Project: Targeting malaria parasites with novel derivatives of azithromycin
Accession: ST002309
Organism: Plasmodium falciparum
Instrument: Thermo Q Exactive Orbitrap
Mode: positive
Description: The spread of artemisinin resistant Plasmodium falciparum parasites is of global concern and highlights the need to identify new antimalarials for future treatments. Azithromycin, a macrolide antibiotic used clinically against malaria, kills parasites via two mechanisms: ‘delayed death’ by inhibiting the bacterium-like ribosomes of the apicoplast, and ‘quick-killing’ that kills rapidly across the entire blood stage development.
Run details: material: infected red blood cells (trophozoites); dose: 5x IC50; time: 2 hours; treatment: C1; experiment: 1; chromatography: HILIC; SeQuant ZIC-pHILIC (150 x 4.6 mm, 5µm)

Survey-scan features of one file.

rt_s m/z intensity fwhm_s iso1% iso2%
987 588.784 4.3e4 20 - -
987 936.643 3.8e4 15 - -
987 462.850 3.1e4 11 - -
987 235.118 3.0e4 15 - -
987 313.143 2.9e4 22 - -
987 412.803 2.8e4 15 - -
987 958.625 2.7e4 9 - -
987 150.112 2.6e4 11 - -
988 740.690 7.3e4 20 - -
988 778.646 7.0e4 18 - -
988 309.058 6.0e4 8 - -
988 359.739 4.7e4 30 - -
988 996.579 3.0e4 15 - -
988 1094.556 3.0e4 8 - -
988 204.990 3.0e4 6 - -
988 265.886 2.8e4 19 - -
989 172.985 1.8e5 10 - -
989 172.133 4.3e4 15 - -
989 898.604 4.2e4 12 - -
989 876.623 4.0e4 16 - -
989 974.599 3.6e4 14 - -
989 1072.575 3.3e4 11 - -
989 780.645 3.1e4 10 - -
990 642.715 6.9e4 26 - -
990 664.697 5.6e4 20 - -
990 204.006 5.3e4 18 - -
990 132.065 3.8e4 6 - -
990 103.131 3.2e4 5 - -
990 1012.555 2.9e4 6 - -
990 410.805 2.7e4 15 - -
990 158.081 2.6e4 14 - -
991 176.894 9.1e4 38 - -
991 490.808 7.2e4 28 - -
991 682.518 3.3e4 12 - -
991 215.129 3.0e4 29 - -
992 544.739 1.5e5 28 - -
992 528.765 7.6e4 29 - -
992 152.056 7.0e4 10 - -
992 680.670 6.5e4 25 - -
992 448.761 4.5e4 12 - -
